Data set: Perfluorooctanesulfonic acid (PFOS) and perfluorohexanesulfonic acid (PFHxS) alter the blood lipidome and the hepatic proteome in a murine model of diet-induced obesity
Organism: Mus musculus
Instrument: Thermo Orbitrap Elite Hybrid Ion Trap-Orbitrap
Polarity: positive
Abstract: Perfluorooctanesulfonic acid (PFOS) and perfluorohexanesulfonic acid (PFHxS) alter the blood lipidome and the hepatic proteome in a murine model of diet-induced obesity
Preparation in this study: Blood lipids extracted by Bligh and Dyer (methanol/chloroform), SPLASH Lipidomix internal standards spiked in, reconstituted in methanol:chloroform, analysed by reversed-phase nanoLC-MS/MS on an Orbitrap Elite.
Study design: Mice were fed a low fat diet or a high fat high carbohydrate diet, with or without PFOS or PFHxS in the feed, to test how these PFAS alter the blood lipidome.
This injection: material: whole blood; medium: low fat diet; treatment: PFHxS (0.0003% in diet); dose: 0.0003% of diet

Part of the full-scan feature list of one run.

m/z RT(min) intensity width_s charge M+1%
935.504 24.25 6.3e2 40 - -
542.808 24.27 3.7e3 17 2 50
540.832 24.27 1.6e3 15 - -
546.790 24.27 7.0e2 14 - -
448.228 24.33 1.1e3 20 - -
445.750 24.33 9.8e2 6 - -
868.511 24.33 9.0e2 9 - -
741.388 24.33 8.3e2 10 - -
719.406 24.33 7.8e2 46 - -
454.867 24.36 2.1e3 6 - -
434.759 24.36 1.8e3 10 2 52
426.246 24.36 1.4e3 12 2 45
385.183 24.36 1.1e3 13 - -
437.237 24.36 9.3e2 19 - -
382.016 24.41 8.9e2 18 - -
360.033 24.44 1.1e3 34 - -
564.290 24.48 2.8e3 15 2 53
957.548 24.48 9.4e2 59 - -
891.478 24.48 6.2e2 33 - -
553.830 24.53 1.2e4 17 2 46
564.821 24.53 7.8e3 13 2 42
556.308 24.53 7.7e3 17 2 46
567.299 24.53 7.0e3 17 2 75
562.343 24.53 3.8e3 15 2 66
585.295 24.53 1.1e3 33 2 88
596.286 24.53 8.1e2 13 - -
615.790 24.53 6.6e2 13 - -
914.525 24.53 6.0e2 25 - -
431.225 24.58 2.1e3 13 - -
394.301 24.58 8.5e2 33 - -
602.322 24.58 7.5e2 38 2 76
604.799 24.61 1.1e3 30 2 48
618.268 24.61 8.0e2 27 - -
431.092 24.63 1.2e3 122 - -
593.809 24.63 1.0e3 42 - -
655.122 24.65 6.2e2 21 - -
419.316 24.69 7.2e2 28 - -
362.254 24.72 3.4e3 13 1 22
456.772 24.72 2.1e3 12 - -
448.259 24.72 2.0e3 6 2 41
470.241 24.72 1.3e3 10 - -
374.098 24.72 8.7e2 18 - -
523.273 24.72 7.0e2 19 - -
459.250 24.72 7.0e2 9 - -
815.214 24.72 6.5e2 114 1 65
763.432 24.72 6.3e2 30 - -
582.103 24.72 6.1e2 71 - -
384.236 24.75 7.7e3 15 1 24
406.218 24.75 2.2e3 18 - -
400.201 24.75 9.5e2 13 - -
685.844 24.75 8.6e2 19 - -
743.194 24.75 7.3e2 93 - -
578.321 24.83 9.0e3 16 2 71
589.312 24.83 8.4e3 14 2 55
584.357 24.83 3.3e3 18 - -
913.521 24.83 1.1e3 22 - -
742.196 24.83 8.7e2 43 - -
618.299 24.83 7.9e2 25 - -
575.843 24.85 1.4e4 17 2 51
586.834 24.85 6.6e3 16 2 48
607.309 24.85 1.5e3 24 2 63
721.351 24.85 9.3e2 10 - -
1001.574 24.85 7.3e2 41 - -
586.304 24.88 2.7e3 16 2 61
615.822 24.88 1.1e3 39 2 70
626.813 24.88 1.0e3 34 - -
635.326 24.88 7.2e2 29 - -
584.858 24.90 2.2e3 21 2 40
640.281 24.90 8.4e2 13 - -
624.335 24.90 7.6e2 30 - -
709.825 24.90 7.0e2 52 - -
413.077 24.95 1.3e3 35 - -
577.348 24.95 7.4e2 16 - -
760.220 25.00 6.8e2 54 - -
638.838 25.00 6.1e2 18 - -
478.785 25.02 1.1e3 13 2 69
357.073 25.02 6.3e2 32 - -
382.220 25.06 1.7e3 13 - -
432.091 25.06 1.1e3 13 - -
470.272 25.06 1.0e3 10 2 43
481.263 25.06 6.8e2 11 - -
600.334 25.10 1.0e4 15 2 65
608.847 25.10 8.5e3 13 2 62
611.325 25.10 7.0e3 15 2 63
606.370 25.10 6.0e3 13 2 66
608.317 25.10 2.4e3 16 2 69
637.835 25.10 1.6e3 28 - -
1045.600 25.10 7.8e2 21 - -
629.823 25.14 1.1e3 27 - -
640.312 25.14 8.9e2 16 - -
662.294 25.16 1.2e3 7 - -
659.817 25.16 7.2e2 15 - -
450.275 25.16 6.4e2 10 - -
458.788 25.16 6.1e2 10 - -
646.348 25.19 1.0e3 35 - -
638.336 25.19 9.2e2 21 - -
351.178 25.19 7.4e2 23 - -
469.329 25.19 6.6e2 65 - -
629.321 25.22 1.6e3 27 - -
640.814 25.22 7.2e2 13 - -
520.991 25.22 6.9e2 9 - -
648.826 25.26 1.2e3 29 2 51
646.850 25.28 9.7e2 12 - -
622.347 25.33 1.1e4 15 2 50
633.338 25.33 5.5e3 16 2 59
628.383 25.33 5.4e3 12 2 60
671.341 25.33 7.0e2 36 - -
630.860 25.38 7.4e3 15 2 60
630.330 25.38 2.3e3 14 2 43
668.863 25.38 7.3e2 44 - -
406.218 25.42 3.7e3 15 1 20
659.848 25.42 1.6e3 22 2 62
679.352 25.42 7.8e2 22 - -
678.167 25.42 7.4e2 10 - -
384.236 25.44 1.6e4 18 1 22
362.254 25.44 7.0e3 15 1 18
651.335 25.44 2.1e3 24 2 47
400.201 25.44 1.5e3 15 - -
670.839 25.44 1.0e3 22 - -
662.326 25.44 9.9e2 24 2 59
684.308 25.44 7.2e2 18 2 68
416.173 25.44 7.2e2 12 - -
653.143 25.47 6.0e2 86 - -
668.361 25.49 1.1e3 43 - -
641.883 25.58 1.2e4 16 2 68
644.360 25.58 7.7e3 16 2 55
652.343 25.58 1.2e3 14 2 96
652.874 25.63 6.3e3 16 2 63
655.351 25.63 4.0e3 14 2 60
650.396 25.63 3.8e3 17 2 69
609.349 25.63 6.1e2 15 - -
776.040 25.65 1.2e3 16 3 70
673.850 25.65 1.2e3 35 - -
681.861 25.70 1.4e3 36 2 78
673.348 25.73 1.3e3 35 - -
692.852 25.73 1.2e3 36 2 61
690.375 25.73 1.0e3 31 2 60
684.339 25.73 7.0e2 30 - -
494.301 25.75 6.5e2 8 - -
655.382 25.81 1.5e4 13 2 57
663.896 25.81 9.2e3 13 2 68
666.373 25.81 5.1e3 15 2 56
672.409 25.81 3.4e3 13 2 72
677.365 25.81 2.2e3 13 2 63
674.355 25.81 9.4e2 13 2 68
1059.791 25.81 7.1e2 16 - -
674.887 25.84 3.5e3 15 2 75
1002.776 25.84 6.2e2 38 - -
703.874 25.90 9.9e2 39 - -
714.865 25.90 9.8e2 26 - -
685.845 25.90 7.0e2 75 - -
413.074 25.90 6.4e2 20 - -
709.825 25.95 6.8e2 70 - -
695.361 25.99 1.5e3 30 2 64
715.367 25.99 9.4e2 13 - -
704.376 25.99 9.3e2 19 - -
685.909 26.02 5.4e3 15 2 67
688.386 26.02 2.9e3 13 2 76
696.900 26.02 2.7e3 14 2 54
694.422 26.02 2.2e3 13 2 73
712.889 26.02 8.1e2 28 - -
723.378 26.02 6.3e2 36 - -
677.395 26.05 8.6e3 15 2 69
699.377 26.05 1.3e3 18 2 70
524.827 26.05 1.0e3 11 - -
516.314 26.05 8.3e2 13 - -
589.845 26.05 7.9e2 9 - -
1008.793 26.09 6.4e2 131 - -
712.388 26.11 7.7e2 25 - -
601.088 26.15 8.8e2 229 - -
472.284 26.15 7.9e2 12 - -
362.254 26.17 9.0e2 12 - -
384.236 26.20 1.8e3 12 - -
725.888 26.20 8.9e2 37 - -
670.175 26.20 8.2e2 44 - -
717.374 26.20 7.7e2 41 1 63
708.925 26.20 7.6e2 16 - -
469.329 26.20 7.5e2 55 - -
357.073 26.20 7.3e2 44 - -
718.913 26.22 1.5e3 17 2 57
721.390 26.22 7.1e2 31 - -
594.852 26.22 6.9e2 54 - -
710.400 26.26 9.8e2 24 2 96
716.435 26.26 9.7e2 38 2 77
699.409 26.28 4.6e3 15 2 65
707.922 26.28 3.1e3 16 2 58
369.122 26.28 8.3e2 59 - -
717.875 26.28 7.6e2 35 - -
689.158 26.31 9.7e2 24 - -
466.608 26.31 8.8e2 13 3 55
449.121 26.31 6.5e2 69 - -
538.327 26.36 7.5e2 14 - -
630.861 26.39 7.7e2 23 - -
617.137 26.44 6.2e2 52 - -
721.422 26.46 2.4e3 13 2 61
413.077 26.46 2.1e3 17 1 30
740.926 26.46 7.2e2 26 - -
747.901 26.46 6.9e2 12 - -
373.105 26.46 6.8e2 29 - -
481.284 26.49 6.5e2 6 - -
